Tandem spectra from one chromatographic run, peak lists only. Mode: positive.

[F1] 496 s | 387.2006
ms2 = [
    (95.9948, 9),
    (100.0360, 9),
    (107.0533, 13),
    (122.0773, 11),
    (123.0692, 17),
    (284.1215, 18),
    (296.1308, 17),
    (300.1338, 17),
    (303.0621, 8),
    (312.1246, 21),
    (313.1293, 10),
    (324.1015, 12),
    (341.1313, 11),
    (343.1169, 14),
    (369.1805, 100),
    (370.1688, 23),
    (371.1984, 11),
    (385.1537, 20)
]

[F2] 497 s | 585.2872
ms2 = [
    (258.1053, 3),
    (262.0786, 3),
    (264.0807, 3),
    (270.0458, 3),
    (271.1613, 3),
    (294.0876, 4),
    (297.1600, 3),
    (299.0540, 4),
    (310.0672, 3),
    (336.1124, 4),
    (385.1104, 3),
    (400.0806, 3),
    (405.6513, 3),
    (413.1983, 3),
    (428.1556, 3),
    (478.1978, 3),
    (583.2664, 4),
    (585.2882, 100)
]

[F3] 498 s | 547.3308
ms2 = [
    (153.0381, 53),
    (267.0886, 63),
    (271.1227, 61),
    (283.1205, 64),
    (288.0935, 76),
    (290.1050, 67),
    (313.1142, 100),
    (331.2124, 88),
    (336.2430, 61),
    (337.2142, 59),
    (338.0715, 54),
    (339.1915, 53),
    (344.2891, 60),
    (388.1350, 56),
    (460.2917, 56),
    (516.2792, 56),
    (533.1673, 56),
    (545.1788, 60)
]

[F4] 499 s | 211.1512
ms2 = [
    (86.0917, 4),
    (94.0584, 4),
    (95.0671, 5),
    (97.0496, 3),
    (98.0559, 100),
    (99.0605, 10),
    (100.0723, 9),
    (108.0799, 4),
    (110.0553, 6),
    (114.0908, 55),
    (115.0535, 5),
    (127.0842, 12),
    (138.1237, 21),
    (139.1326, 4),
    (140.0452, 5),
    (153.0629, 5),
    (183.1586, 6),
    (211.1473, 14)
]

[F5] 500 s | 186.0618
ms2 = [
    (95.9944, 3),
    (96.0701, 2),
    (98.0012, 10),
    (99.0302, 3),
    (100.0140, 3),
    (101.0427, 3),
    (101.9681, 2),
    (102.0446, 7),
    (104.0487, 2),
    (112.0207, 65),
    (113.0273, 100),
    (114.0370, 9),
    (117.0825, 2),
    (126.0378, 21),
    (128.0461, 4),
    (144.0483, 36)
]

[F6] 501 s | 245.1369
ms2 = [
    (91.0498, 5),
    (93.0639, 2),
    (98.0550, 24),
    (103.0519, 62),
    (104.0536, 5),
    (105.0685, 6),
    (112.0259, 7),
    (120.0795, 100),
    (121.0816, 9),
    (125.0684, 4),
    (126.0674, 4),
    (131.0542, 3),
    (137.0694, 3),
    (153.0672, 6),
    (154.0734, 12)
]

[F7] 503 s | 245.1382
ms2 = [
    (91.0498, 4),
    (98.0534, 15),
    (102.0447, 2),
    (103.0521, 54),
    (104.0561, 5),
    (105.0689, 4),
    (112.0244, 4),
    (118.0630, 2),
    (120.0796, 100),
    (121.0818, 10),
    (125.0692, 5),
    (131.0480, 5),
    (137.0709, 4),
    (148.0758, 2),
    (153.0662, 7),
    (154.0743, 20)
]

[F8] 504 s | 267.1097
ms2 = [
    (90.0395, 14),
    (91.0445, 14),
    (92.0432, 11),
    (94.0599, 4),
    (97.9325, 11),
    (98.9810, 16),
    (104.0403, 11),
    (108.0348, 12),
    (110.0743, 8),
    (121.0645, 12),
    (132.0758, 8),
    (145.0835, 10),
    (160.0809, 9),
    (237.1015, 12),
    (251.1300, 12),
    (252.0593, 8),
    (265.1059, 28),
    (267.1130, 100)
]

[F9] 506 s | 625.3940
ms2 = [
    (100.1054, 3),
    (278.1123, 3),
    (302.1101, 4),
    (338.0628, 4),
    (377.1954, 4),
    (378.1194, 3),
    (383.1237, 4),
    (431.2322, 6),
    (432.2375, 6),
    (449.2435, 20),
    (462.2733, 4),
    (467.2569, 4),
    (594.3383, 7),
    (607.3878, 9),
    (608.1757, 3),
    (608.3889, 6),
    (623.2287, 4),
    (625.3943, 100)
]

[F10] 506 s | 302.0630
ms2 = [
    (91.0521, 100),
    (111.0549, 49),
    (115.0593, 48),
    (116.0594, 33),
    (119.0844, 61),
    (122.0872, 36),
    (126.0298, 47),
    (130.0633, 56),
    (136.0680, 36),
    (153.0698, 34),
    (196.0872, 30),
    (260.0616, 34),
    (267.0447, 34),
    (268.1000, 41),
    (271.1266, 57),
    (283.1725, 39),
    (285.1206, 74),
    (300.1337, 76)
]

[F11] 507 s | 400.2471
ms2 = [
    (106.0283, 2),
    (107.0901, 2),
    (111.0369, 2),
    (143.0718, 2),
    (162.0583, 2),
    (269.1035, 2),
    (320.2510, 2),
    (328.1807, 2),
    (336.2279, 2),
    (338.2330, 5),
    (339.2493, 3),
    (341.1923, 2),
    (364.1015, 2),
    (380.2186, 2),
    (382.1488, 3),
    (382.2230, 2),
    (398.2325, 8),
    (400.2462, 100)
]

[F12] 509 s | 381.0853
ms2 = [
    (105.0738, 5),
    (109.0691, 4),
    (120.0741, 4),
    (122.0688, 6),
    (123.0781, 64),
    (124.0833, 9),
    (130.0642, 25),
    (158.0624, 12),
    (159.0680, 12),
    (264.1423, 9),
    (292.1578, 6),
    (294.1800, 11),
    (297.1192, 6),
    (308.1915, 5),
    (362.1583, 6),
    (364.1552, 5),
    (379.1327, 8),
    (381.0909, 100)
]

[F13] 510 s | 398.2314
ms2 = [
    (105.0685, 2),
    (107.0776, 3),
    (111.0825, 2),
    (133.0488, 2),
    (264.1364, 2),
    (268.1190, 2),
    (278.1924, 2),
    (282.1743, 4),
    (312.1541, 2),
    (327.1605, 1),
    (328.1770, 2),
    (336.2350, 4),
    (337.2432, 2),
    (338.2446, 2),
    (380.2087, 3),
    (382.2316, 3),
    (396.1460, 2),
    (398.2313, 100)
]

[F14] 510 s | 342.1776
ms2 = [
    (96.0557, 6),
    (103.0444, 4),
    (106.0634, 9),
    (109.0746, 8),
    (111.0471, 7),
    (117.0732, 4),
    (151.0901, 8),
    (188.2129, 4),
    (269.1245, 5),
    (284.1127, 6),
    (296.1405, 6),
    (298.1234, 5),
    (302.1931, 4),
    (324.1931, 6),
    (325.1084, 11),
    (338.9953, 5),
    (340.1411, 5),
    (342.1801, 100)
]

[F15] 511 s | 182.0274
ms2 = [
    (94.0580, 22),
    (94.9861, 16),
    (95.0621, 20),
    (95.9942, 19),
    (97.9634, 15),
    (102.0410, 16),
    (105.1177, 10),
    (107.0549, 15),
    (109.0109, 24),
    (110.0006, 16),
    (115.0500, 100),
    (116.0533, 18),
    (119.0874, 16),
    (120.0462, 21),
    (124.0198, 12),
    (126.0386, 17),
    (135.1084, 22),
    (165.0179, 10)
]

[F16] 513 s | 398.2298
ms2 = [
    (91.0501, 1),
    (107.0825, 2),
    (109.1043, 2),
    (264.1497, 2),
    (278.1808, 3),
    (282.1004, 2),
    (320.2044, 2),
    (328.1883, 1),
    (334.2074, 1),
    (335.2235, 2),
    (336.2321, 5),
    (337.2337, 3),
    (338.2454, 1),
    (364.0685, 2),
    (380.2032, 2),
    (382.1945, 1),
    (396.1430, 3),
    (398.2316, 100)
]

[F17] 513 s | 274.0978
ms2 = [
    (91.0450, 6),
    (104.0526, 8),
    (105.0765, 7),
    (107.0745, 6),
    (108.0574, 8),
    (117.0474, 7),
    (121.0576, 7),
    (123.0784, 33),
    (124.0820, 6),
    (127.0347, 7),
    (128.0543, 9),
    (130.0662, 22),
    (132.0961, 7),
    (138.0827, 7),
    (156.0710, 6),
    (257.0710, 8),
    (272.1105, 20),
    (274.0992, 100)
]

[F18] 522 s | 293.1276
ms2 = [
    (91.0522, 3),
    (93.0529, 5),
    (103.0477, 5),
    (104.0606, 3),
    (107.0457, 4),
    (110.0521, 8),
    (120.0448, 31),
    (121.0456, 6),
    (123.0809, 3),
    (129.0706, 4),
    (130.0659, 100),
    (137.0665, 5),
    (158.0821, 5),
    (211.9526, 3),
    (269.7375, 3),
    (274.0792, 10),
    (275.1092, 7),
    (291.2513, 4)
]

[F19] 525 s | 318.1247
ms2 = [
    (103.0516, 5),
    (107.0749, 4),
    (117.0566, 10),
    (130.0647, 17),
    (132.0417, 4),
    (158.0554, 4),
    (254.0934, 6),
    (256.0936, 4),
    (269.1057, 9),
    (271.1166, 12),
    (272.1208, 8),
    (292.0987, 4),
    (299.1208, 79),
    (300.1222, 21),
    (301.1332, 6),
    (302.1477, 4),
    (316.1198, 15),
    (318.1225, 100)
]

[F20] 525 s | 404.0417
ms2 = [
    (106.0643, 23),
    (126.0724, 21),
    (130.0823, 21),
    (136.0571, 20),
    (258.0790, 37),
    (263.0703, 31),
    (265.0915, 27),
    (277.0898, 21),
    (282.1178, 21),
    (288.1051, 21),
    (317.1155, 24),
    (338.6752, 21),
    (371.0948, 31),
    (375.0451, 100),
    (384.1978, 23),
    (386.0551, 25),
    (387.0625, 31),
    (402.1788, 75)
]

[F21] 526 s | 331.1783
ms2 = [
    (94.0343, 53),
    (116.0500, 43),
    (119.0852, 36),
    (123.0175, 37),
    (130.0659, 51),
    (147.0495, 34),
    (257.1913, 33),
    (267.0450, 34),
    (270.0925, 34),
    (271.1033, 44),
    (284.0940, 32),
    (288.0768, 48),
    (311.0779, 46),
    (312.1406, 100),
    (313.0890, 42),
    (314.1396, 43),
    (315.1515, 46),
    (329.1550, 100)
]

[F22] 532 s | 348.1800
ms2 = [
    (91.0541, 18),
    (103.0460, 17),
    (109.0630, 10),
    (118.0275, 12),
    (123.0776, 15),
    (130.0632, 42),
    (136.0921, 12),
    (149.0340, 10),
    (156.0191, 10),
    (181.0418, 12),
    (214.0777, 12),
    (283.0649, 11),
    (320.1908, 16),
    (328.7415, 10),
    (330.1699, 31),
    (331.1806, 13),
    (346.1375, 17),
    (348.1767, 100)
]

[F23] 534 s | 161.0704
ms2 = [
    (102.0489, 41),
    (103.0505, 27),
    (104.0453, 44),
    (106.0388, 43),
    (107.0431, 83),
    (115.0522, 48),
    (117.0399, 33),
    (118.0635, 55),
    (120.0579, 40),
    (131.0595, 100)
]

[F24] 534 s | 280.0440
ms2 = [
    (97.0870, 18),
    (102.0414, 20),
    (102.0976, 18),
    (103.0500, 32),
    (104.0353, 19),
    (107.0537, 27),
    (108.0386, 19),
    (109.0763, 29),
    (111.0878, 22),
    (115.0564, 79),
    (120.0349, 18),
    (121.0467, 31),
    (129.0723, 19),
    (137.0335, 17),
    (182.0802, 17),
    (251.0828, 33),
    (265.1324, 65),
    (278.0964, 100)
]

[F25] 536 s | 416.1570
ms2 = [
    (107.0637, 11),
    (130.0679, 53),
    (158.0567, 16),
    (159.0567, 11),
    (258.1281, 11),
    (259.1039, 16),
    (270.0847, 11),
    (283.1188, 15),
    (302.1039, 35),
    (370.1272, 12),
    (381.2181, 10),
    (397.1046, 10),
    (397.2249, 14),
    (398.1944, 12),
    (399.1448, 11),
    (401.1696, 14),
    (414.1685, 16),
    (416.1521, 100)
]

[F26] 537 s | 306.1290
ms2 = [
    (91.0467, 10),
    (94.0405, 41),
    (103.0547, 6),
    (105.0785, 6),
    (107.0460, 8),
    (110.0441, 7),
    (122.0354, 58),
    (123.0392, 11),
    (137.0596, 100),
    (138.0598, 10),
    (143.0656, 9),
    (155.0712, 9),
    (156.0810, 7),
    (169.0711, 21),
    (264.1556, 8),
    (273.0970, 7),
    (287.1299, 9),
    (304.1522, 10)
]

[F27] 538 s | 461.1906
ms2 = [
    (105.0364, 35),
    (267.1047, 26),
    (270.1048, 34),
    (284.1164, 36),
    (285.1145, 77),
    (286.1311, 31),
    (287.1333, 24),
    (297.1473, 26),
    (298.0830, 34),
    (329.1326, 24),
    (348.9211, 23),
    (353.1445, 32),
    (379.1283, 22),
    (426.2482, 28),
    (443.2192, 56),
    (444.1542, 22),
    (459.2223, 69),
    (461.1892, 100)
]

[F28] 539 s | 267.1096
ms2 = [
    (94.0631, 31),
    (95.0073, 21),
    (99.0736, 26),
    (105.0370, 62),
    (106.0551, 24),
    (110.0265, 20),
    (115.0565, 17),
    (120.0421, 31),
    (121.0431, 43),
    (123.0788, 19),
    (129.0796, 19),
    (131.0610, 25),
    (135.1394, 19),
    (137.0435, 22),
    (144.0762, 21),
    (167.0582, 28),
    (249.0745, 15),
    (265.1021, 100)
]

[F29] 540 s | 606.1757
ms2 = [
    (104.0602, 31),
    (285.0033, 19),
    (285.1119, 22),
    (317.0590, 79),
    (344.0615, 34),
    (345.0455, 75),
    (346.0638, 26),
    (348.0332, 28),
    (362.0757, 25),
    (363.1231, 19),
    (380.1103, 20),
    (515.1531, 19),
    (542.1641, 34),
    (543.2119, 22),
    (578.1777, 100),
    (579.1901, 35),
    (603.1740, 23),
    (604.2200, 42)
]

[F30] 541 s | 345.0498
ms2 = [
    (107.0497, 24),
    (110.0439, 12),
    (127.0419, 13),
    (130.0707, 34),
    (160.0401, 16),
    (264.0747, 12),
    (270.0649, 14),
    (287.0994, 21),
    (299.0695, 27),
    (301.0599, 15),
    (302.1378, 12),
    (317.0634, 100),
    (318.0627, 29),
    (327.1242, 20),
    (328.1258, 23),
    (329.0939, 12),
    (340.0899, 17),
    (343.1075, 19)
]

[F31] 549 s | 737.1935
ms2 = [
    (111.0421, 2),
    (115.0518, 3),
    (129.0572, 9),
    (147.0657, 5),
    (187.0251, 13),
    (188.0354, 2),
    (205.0372, 18),
    (206.0418, 4),
    (223.0461, 18),
    (224.0479, 4),
    (293.1154, 3),
    (305.0985, 2),
    (306.1084, 10),
    (369.0990, 100),
    (370.1047, 22),
    (371.0974, 7)
]

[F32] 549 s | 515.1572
ms2 = [
    (91.0508, 57),
    (110.0874, 53),
    (113.0494, 57),
    (115.0570, 100),
    (130.0728, 82),
    (148.1169, 59),
    (269.0900, 51),
    (273.1185, 48),
    (278.0884, 49),
    (307.1301, 57),
    (319.1104, 54),
    (365.1553, 62),
    (371.6946, 58),
    (382.2293, 49),
    (387.1204, 49),
    (440.8698, 57),
    (500.3748, 52),
    (513.2629, 69)
]

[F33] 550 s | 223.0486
ms2 = [
    (91.0553, 2),
    (103.0518, 7),
    (105.0325, 14),
    (115.0546, 100),
    (116.0576, 18),
    (117.0683, 2),
    (121.0087, 3),
    (131.0514, 6),
    (132.0509, 2),
    (159.0203, 3),
    (171.0415, 3),
    (187.0146, 3)
]

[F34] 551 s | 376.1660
ms2 = [
    (107.0495, 12),
    (109.0727, 12),
    (123.0902, 1),
    (125.0700, 2),
    (129.0625, 1),
    (130.0658, 1),
    (131.0904, 1),
    (137.0689, 12),
    (146.0619, 2),
    (257.0965, 2),
    (270.1208, 1),
    (282.0829, 1),
    (334.1355, 1),
    (348.1715, 9),
    (349.1680, 3),
    (360.1131, 7),
    (374.1985, 2),
    (376.1646, 100)
]

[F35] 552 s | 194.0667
ms2 = [
    (79.9989, 26),
    (91.0470, 100),
    (91.1278, 7),
    (92.0521, 68),
    (93.0543, 30),
    (93.9911, 7),
    (95.0634, 28),
    (106.0673, 34),
    (107.0487, 41),
    (108.0350, 24),
    (110.0958, 25),
    (117.0568, 38),
    (121.0092, 26),
    (121.8849, 6),
    (122.0021, 38),
    (122.0457, 31),
    (138.8896, 16),
    (176.0770, 28)
]

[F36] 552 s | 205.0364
ms2 = [
    (90.0416, 13),
    (102.0354, 10),
    (103.0555, 27),
    (105.0640, 18),
    (106.0711, 12),
    (114.0409, 14),
    (115.0573, 100),
    (116.0530, 35),
    (118.0349, 11),
    (120.0414, 16),
    (128.0623, 11),
    (131.0527, 17),
    (134.0438, 10),
    (142.0591, 10),
    (144.0616, 11),
    (145.0714, 9),
    (146.0622, 12),
    (177.1287, 12)
]

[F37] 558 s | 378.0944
ms2 = [
    (109.0754, 15),
    (123.0857, 11),
    (133.0414, 9),
    (137.0779, 17),
    (258.1136, 11),
    (267.0863, 21),
    (269.0956, 11),
    (270.1078, 22),
    (271.1031, 10),
    (282.3229, 8),
    (284.1267, 20),
    (285.1273, 69),
    (286.1252, 10),
    (311.1084, 15),
    (333.1826, 13),
    (347.1211, 9),
    (360.1043, 12),
    (376.1743, 100)
]

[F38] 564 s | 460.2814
ms2 = [
    (91.0462, 76),
    (104.0639, 78),
    (118.0587, 42),
    (130.0620, 53),
    (133.0584, 49),
    (136.1088, 39),
    (264.0889, 39),
    (282.1227, 38),
    (285.1306, 54),
    (318.1271, 46),
    (358.1534, 100),
    (424.2488, 40),
    (425.2283, 43),
    (430.1375, 41),
    (431.1091, 63),
    (442.2654, 45),
    (444.1828, 39),
    (458.1754, 95)
]

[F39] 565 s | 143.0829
ms2 = [
    (112.0166, 69),
    (112.1158, 11),
    (113.0306, 100),
    (114.0272, 18)
]

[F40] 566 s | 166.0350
ms2 = [
    (96.0754, 18),
    (97.0066, 100),
    (97.1126, 6),
    (104.0429, 73),
    (105.0636, 73),
    (107.0525, 22),
    (125.0054, 66),
    (126.8879, 10),
    (147.0889, 23),
    (148.0734, 16),
    (150.0528, 17),
    (151.1593, 11),
    (166.0332, 46)
]

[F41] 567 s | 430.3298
ms2 = [
    (96.0368, 6),
    (98.0938, 17),
    (154.0978, 5),
    (290.1774, 6),
    (295.1333, 6),
    (297.1215, 10),
    (298.2328, 6),
    (310.1422, 6),
    (324.1499, 8),
    (341.0890, 6),
    (378.2253, 6),
    (410.2849, 5),
    (412.2780, 6),
    (413.1986, 9),
    (421.1668, 6),
    (428.1935, 18),
    (428.3162, 39),
    (430.3255, 100)
]

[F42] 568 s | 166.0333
ms2 = [
    (95.9957, 19),
    (97.0087, 100),
    (98.0087, 15),
    (104.0463, 33),
    (104.9856, 24),
    (105.0698, 71),
    (106.0977, 17),
    (108.0387, 20),
    (108.0926, 22),
    (115.0484, 17),
    (120.0497, 17),
    (125.0035, 54),
    (133.0504, 16),
    (136.0278, 15),
    (148.0892, 26),
    (149.1313, 16),
    (151.0056, 15),
    (166.0312, 40)
]

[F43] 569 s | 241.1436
ms2 = [
    (100.0714, 18),
    (105.0716, 20),
    (115.0558, 63),
    (116.0544, 38),
    (117.0503, 33),
    (120.0776, 19),
    (121.0394, 19),
    (125.0299, 19),
    (127.0558, 38),
    (128.0522, 22),
    (143.0753, 22),
    (145.0627, 23),
    (147.0554, 23),
    (153.0570, 27),
    (154.0668, 100),
    (155.0608, 56),
    (182.0816, 45),
    (223.1141, 40)
]

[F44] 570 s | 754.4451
ms2 = [
    (265.1039, 24),
    (278.1467, 23),
    (303.0672, 30),
    (313.1172, 25),
    (320.1140, 26),
    (335.1253, 25),
    (337.0703, 25),
    (374.1340, 31),
    (380.1902, 23),
    (385.0894, 28),
    (388.1849, 23),
    (393.2060, 24),
    (408.1019, 26),
    (413.1456, 33),
    (568.0698, 25),
    (736.2943, 29),
    (737.4326, 27),
    (754.4501, 100)
]

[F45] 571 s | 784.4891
ms2 = [
    (131.0700, 3),
    (133.0900, 3),
    (309.1796, 7),
    (341.1217, 2),
    (364.0885, 3),
    (375.1906, 2),
    (433.1920, 3),
    (449.1906, 3),
    (503.3250, 3),
    (539.2659, 3),
    (580.1940, 2),
    (608.0809, 3),
    (626.2500, 3),
    (767.4716, 26),
    (767.7269, 3),
    (768.4578, 23),
    (769.4660, 6),
    (784.4843, 100)
]

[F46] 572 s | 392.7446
ms2 = [
    (105.0225, 97),
    (105.0669, 60),
    (126.0722, 78),
    (246.1191, 55),
    (270.0795, 84),
    (277.1231, 56),
    (305.0862, 66),
    (317.0826, 55),
    (329.1421, 57),
    (340.2166, 55),
    (350.1238, 89),
    (351.1242, 58),
    (365.1769, 65),
    (376.1208, 100),
    (376.2143, 91),
    (377.3339, 99),
    (391.1244, 88),
    (391.2256, 92)
]

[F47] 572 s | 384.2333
ms2 = [
    (91.0529, 78),
    (97.0219, 50),
    (107.0441, 54),
    (130.0629, 53),
    (137.0409, 42),
    (160.0777, 46),
    (285.2230, 58),
    (286.0994, 54),
    (295.1280, 47),
    (301.0771, 42),
    (304.1020, 51),
    (310.0979, 43),
    (322.0934, 44),
    (337.1399, 46),
    (342.1060, 48),
    (364.1193, 43),
    (368.0882, 69),
    (382.1814, 100)
]

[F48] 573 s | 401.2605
ms2 = [
    (103.0551, 41),
    (133.0720, 50),
    (137.0438, 71),
    (195.0898, 42),
    (267.0925, 49),
    (278.1344, 47),
    (279.1687, 47),
    (292.0587, 47),
    (296.0708, 43),
    (311.1150, 49),
    (317.0920, 44),
    (337.1237, 79),
    (366.0986, 57),
    (367.1382, 57),
    (368.1241, 61),
    (383.1409, 75),
    (399.1385, 73),
    (399.3053, 100)
]

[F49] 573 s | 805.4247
ms2 = [
    (121.0800, 77),
    (265.0981, 77),
    (271.0771, 79),
    (287.2318, 92),
    (291.0641, 77),
    (297.0764, 77),
    (323.1122, 75),
    (330.0909, 90),
    (369.1312, 100),
    (376.1023, 92),
    (382.0662, 79),
    (393.1012, 98),
    (395.1991, 77),
    (397.1952, 90),
    (448.1711, 79),
    (482.2608, 85),
    (603.1170, 85),
    (797.2444, 85)
]

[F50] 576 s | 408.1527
ms2 = [
    (92.0528, 21),
    (107.0498, 25),
    (110.9356, 20),
    (118.0626, 32),
    (130.0653, 87),
    (132.0558, 21),
    (144.0837, 24),
    (254.0872, 26),
    (272.0930, 21),
    (274.1240, 23),
    (275.1051, 20),
    (282.1263, 100),
    (284.1273, 56),
    (303.1562, 19),
    (319.1378, 20),
    (374.1165, 39),
    (392.1159, 20),
    (406.2092, 57)
]

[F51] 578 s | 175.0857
ms2 = [
    (90.0424, 7),
    (91.0503, 12),
    (104.0498, 100),
    (105.0017, 4),
    (105.0674, 8),
    (107.0582, 11),
    (112.0265, 8),
    (117.0584, 10),
    (120.0901, 10),
    (122.0545, 10),
    (123.1474, 4),
    (131.0552, 5),
    (133.0481, 37),
    (143.0867, 10),
    (145.0915, 8),
    (148.0735, 5)
]

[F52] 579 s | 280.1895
ms2 = [
    (94.0646, 30),
    (94.9956, 29),
    (105.0729, 28),
    (106.0768, 43),
    (110.0680, 42),
    (115.0715, 35),
    (117.0658, 39),
    (122.0584, 29),
    (130.0684, 98),
    (137.1046, 32),
    (162.9678, 35),
    (167.0679, 28),
    (191.1271, 33),
    (262.1620, 100),
    (263.1550, 46),
    (264.0869, 39),
    (264.1503, 47),
    (278.1589, 60)
]

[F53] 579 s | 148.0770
ms2 = [
    (103.0476, 100),
    (104.2135, 5),
    (130.3452, 12),
    (131.0659, 38),
    (132.5329, 19)
]

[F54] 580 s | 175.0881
ms2 = [
    (92.0224, 23),
    (104.0459, 100),
    (105.0568, 44),
    (106.0715, 12),
    (110.0605, 14),
    (113.0300, 12),
    (122.0640, 11),
    (130.0633, 20),
    (133.0479, 9),
    (145.0860, 9),
    (148.0979, 8),
    (161.0624, 7)
]

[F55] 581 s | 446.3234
ms2 = [
    (95.0435, 2),
    (96.0804, 1),
    (98.0939, 9),
    (107.0571, 1),
    (130.0701, 3),
    (269.0950, 1),
    (288.2927, 1),
    (302.1260, 1),
    (313.1312, 1),
    (374.2985, 1),
    (412.3131, 1),
    (426.2979, 1),
    (428.3130, 1),
    (430.1736, 2),
    (431.2314, 2),
    (444.1412, 3),
    (444.3082, 12),
    (446.3232, 100)
]

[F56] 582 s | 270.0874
ms2 = [
    (89.0273, 21),
    (91.0526, 44),
    (94.0570, 28),
    (103.0497, 45),
    (115.0550, 100),
    (117.0620, 28),
    (118.0668, 26),
    (119.0624, 27),
    (120.0336, 35),
    (128.0650, 34),
    (129.0642, 38),
    (130.0566, 27),
    (134.0429, 33),
    (136.1122, 31),
    (140.0308, 27),
    (158.0538, 30),
    (193.1107, 23),
    (211.0867, 24)
]

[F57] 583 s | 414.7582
ms2 = [
    (98.0947, 11),
    (99.0949, 4),
    (105.0649, 5),
    (118.0726, 3),
    (130.0658, 4),
    (265.1345, 3),
    (266.1860, 3),
    (284.1157, 11),
    (286.1387, 4),
    (296.1122, 9),
    (306.0924, 3),
    (332.0950, 3),
    (340.1003, 4),
    (395.1360, 4),
    (398.1472, 5),
    (400.1868, 5),
    (412.3184, 100),
    (413.0810, 3)
]

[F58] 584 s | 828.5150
ms2 = [
    (132.0713, 29),
    (283.0863, 29),
    (289.0976, 29),
    (294.1289, 31),
    (302.0831, 29),
    (304.1116, 27),
    (330.1576, 28),
    (365.9812, 30),
    (376.1249, 43),
    (442.2881, 33),
    (471.1371, 29),
    (529.3091, 32),
    (532.1324, 58),
    (547.1578, 32),
    (556.1751, 33),
    (811.4803, 69),
    (812.4927, 100),
    (813.4836, 43)
]

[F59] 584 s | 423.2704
ms2 = [
    (91.0480, 25),
    (123.0837, 38),
    (130.0598, 38),
    (133.0874, 100),
    (145.0742, 27),
    (156.1171, 25),
    (260.1212, 28),
    (269.0883, 24),
    (271.0932, 28),
    (285.1314, 25),
    (291.1188, 62),
    (291.2259, 24),
    (298.1111, 33),
    (303.0776, 36),
    (366.1491, 29),
    (405.1752, 53),
    (407.1631, 28),
    (421.2244, 26)
]

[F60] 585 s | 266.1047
ms2 = [
    (92.0314, 34),
    (94.0401, 41),
    (97.0503, 42),
    (99.0202, 44),
    (102.0562, 36),
    (104.0437, 36),
    (105.0463, 81),
    (108.0785, 35),
    (117.0626, 34),
    (119.0492, 70),
    (121.0419, 35),
    (130.0540, 36),
    (134.0415, 58),
    (135.0836, 36),
    (149.9983, 67),
    (233.1784, 36),
    (248.0963, 100),
    (252.1177, 42)
]

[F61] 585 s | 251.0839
ms2 = [
    (93.0657, 6),
    (102.0433, 49),
    (103.0440, 15),
    (105.0537, 14),
    (106.0690, 6),
    (108.0505, 18),
    (112.0325, 18),
    (113.0373, 11),
    (115.0535, 10),
    (116.0495, 8),
    (117.0498, 7),
    (128.0444, 15),
    (129.0544, 35),
    (130.0690, 10),
    (133.0521, 11),
    (136.0764, 6),
    (161.0470, 7),
    (251.0818, 100)
]

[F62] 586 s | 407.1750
ms2 = [
    (267.0851, 3),
    (268.1008, 3),
    (269.1088, 100),
    (270.1101, 22),
    (271.1051, 3),
    (300.1259, 42),
    (301.1323, 13),
    (302.1330, 3),
    (376.1366, 6),
    (407.1756, 53)
]

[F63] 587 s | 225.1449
ms2 = [
    (91.0494, 6),
    (102.0454, 8),
    (114.0423, 10),
    (115.0545, 88),
    (116.0576, 15),
    (127.0608, 8),
    (128.0576, 29),
    (129.0567, 10),
    (130.0627, 28),
    (140.0477, 9),
    (141.0578, 7),
    (153.0499, 5),
    (154.0678, 100),
    (155.0721, 66),
    (156.0756, 7),
    (168.0720, 6),
    (181.0765, 39),
    (182.0869, 61)
]

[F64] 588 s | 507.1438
ms2 = [
    (119.0448, 3),
    (244.0940, 3),
    (265.0715, 100),
    (266.0792, 6),
    (290.1266, 3),
    (306.0996, 4),
    (316.1620, 3),
    (327.1151, 4),
    (328.1664, 4),
    (346.0949, 3),
    (353.1384, 5),
    (364.0909, 4),
    (387.1665, 3),
    (399.1123, 3),
    (490.0471, 3),
    (491.1528, 3),
    (492.2472, 3),
    (505.2353, 4)
]

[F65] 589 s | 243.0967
ms2 = [
    (91.0516, 5),
    (102.0415, 4),
    (103.0519, 100),
    (104.0498, 29),
    (105.0525, 3),
    (115.0473, 2),
    (116.0487, 24),
    (117.0517, 10),
    (118.0633, 23),
    (119.0677, 2),
    (128.0441, 6),
    (129.0508, 4),
    (130.0621, 14),
    (131.0638, 2),
    (143.0610, 3),
    (145.0778, 4),
    (146.0779, 2),
    (172.0853, 4)
]

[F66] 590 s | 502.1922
ms2 = [
    (102.0963, 22),
    (110.0320, 30),
    (130.0626, 30),
    (137.0432, 72),
    (144.0434, 22),
    (145.0754, 55),
    (172.0844, 50),
    (243.0950, 100),
    (244.0836, 29),
    (269.1069, 28),
    (310.1285, 27),
    (325.2059, 21),
    (409.1743, 22),
    (468.1647, 25),
    (482.2129, 22),
    (483.1318, 43),
    (485.2658, 28),
    (500.2950, 90)
]

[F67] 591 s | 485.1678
ms2 = [
    (103.0505, 50),
    (116.0475, 16),
    (129.0596, 14),
    (130.0647, 43),
    (145.0721, 21),
    (172.0995, 17),
    (198.0667, 18),
    (243.0847, 100),
    (271.1165, 17),
    (290.1558, 19),
    (304.0755, 15),
    (315.0180, 14),
    (318.1359, 22),
    (328.1597, 15),
    (453.2681, 27),
    (465.2409, 17),
    (483.2122, 31),
    (485.1689, 22)
]

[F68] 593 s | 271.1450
ms2 = [
    (100.0740, 2),
    (103.0546, 3),
    (104.0532, 7),
    (112.1491, 3),
    (115.0539, 2),
    (118.0546, 2),
    (128.0051, 2),
    (130.0554, 6),
    (131.0541, 2),
    (132.0617, 4),
    (134.0669, 2),
    (159.0654, 6),
    (168.0736, 4),
    (169.0734, 2),
    (177.0910, 2),
    (185.0757, 2),
    (269.1228, 16),
    (271.1427, 100)
]

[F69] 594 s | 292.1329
ms2 = [
    (95.0691, 7),
    (103.0478, 15),
    (117.0556, 13),
    (118.0655, 22),
    (119.0419, 8),
    (124.0371, 7),
    (130.0656, 100),
    (131.0660, 37),
    (144.0723, 8),
    (146.0508, 7),
    (152.0675, 7),
    (154.0658, 12),
    (158.0574, 19),
    (159.0618, 10),
    (204.0536, 7),
    (245.0780, 8),
    (274.1156, 18),
    (275.0768, 17)
]

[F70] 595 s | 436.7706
ms2 = [
    (99.0430, 11),
    (110.0574, 19),
    (133.0842, 10),
    (136.1182, 10),
    (251.0648, 11),
    (269.1049, 100),
    (270.1107, 11),
    (276.1145, 13),
    (280.0975, 11),
    (286.1118, 15),
    (297.0966, 11),
    (300.1249, 90),
    (301.1263, 36),
    (307.0638, 11),
    (401.1536, 20),
    (419.1472, 28),
    (434.2568, 37),
    (435.2339, 51)
]

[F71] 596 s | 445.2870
ms2 = [
    (89.0557, 30),
    (98.0933, 43),
    (108.0842, 30),
    (133.0839, 87),
    (256.1102, 64),
    (260.2413, 43),
    (266.1424, 44),
    (297.1216, 59),
    (312.1308, 38),
    (315.1565, 32),
    (386.1469, 41),
    (402.2553, 38),
    (415.2207, 35),
    (426.2911, 64),
    (428.1091, 44),
    (443.2397, 37),
    (443.3193, 36),
    (445.2809, 100)
]

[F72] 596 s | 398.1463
ms2 = [
    (98.0440, 3),
    (108.0399, 4),
    (109.1022, 3),
    (115.0542, 3),
    (121.0490, 16),
    (122.0542, 4),
    (130.0693, 6),
    (248.0992, 5),
    (266.1072, 100),
    (267.1145, 5),
    (268.0996, 8),
    (342.1819, 4),
    (361.1321, 4),
    (379.1951, 4),
    (380.1596, 6),
    (380.2619, 3),
    (396.1763, 7),
    (398.1513, 96)
]

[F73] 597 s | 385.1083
ms2 = [
    (91.0488, 42),
    (104.0480, 8),
    (110.0350, 23),
    (119.0310, 13),
    (137.0485, 28),
    (168.0810, 9),
    (265.1559, 8),
    (267.0728, 100),
    (276.0045, 8),
    (281.0855, 10),
    (290.1107, 8),
    (293.0764, 8),
    (309.1326, 10),
    (321.1726, 8),
    (367.1419, 11),
    (367.2346, 10),
    (369.1854, 10),
    (383.1271, 28)
]

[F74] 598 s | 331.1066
ms2 = [
    (103.0562, 1),
    (107.0477, 1),
    (108.0392, 1),
    (130.0647, 15),
    (131.0672, 1),
    (158.0594, 5),
    (159.0575, 1),
    (255.0736, 1),
    (285.1102, 1),
    (287.0957, 1),
    (313.0875, 1),
    (329.1343, 1),
    (331.1078, 100)
]

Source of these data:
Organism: Bacteria (unidentified marine isolate)
Mass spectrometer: micrOTOF-Q II
Preparation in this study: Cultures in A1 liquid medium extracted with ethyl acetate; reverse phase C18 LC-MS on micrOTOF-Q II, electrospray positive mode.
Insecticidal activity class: C
Method: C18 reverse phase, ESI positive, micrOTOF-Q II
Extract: ethyl acetate
Medium: A1 liquid medium
Material: bacterial culture extract
Title: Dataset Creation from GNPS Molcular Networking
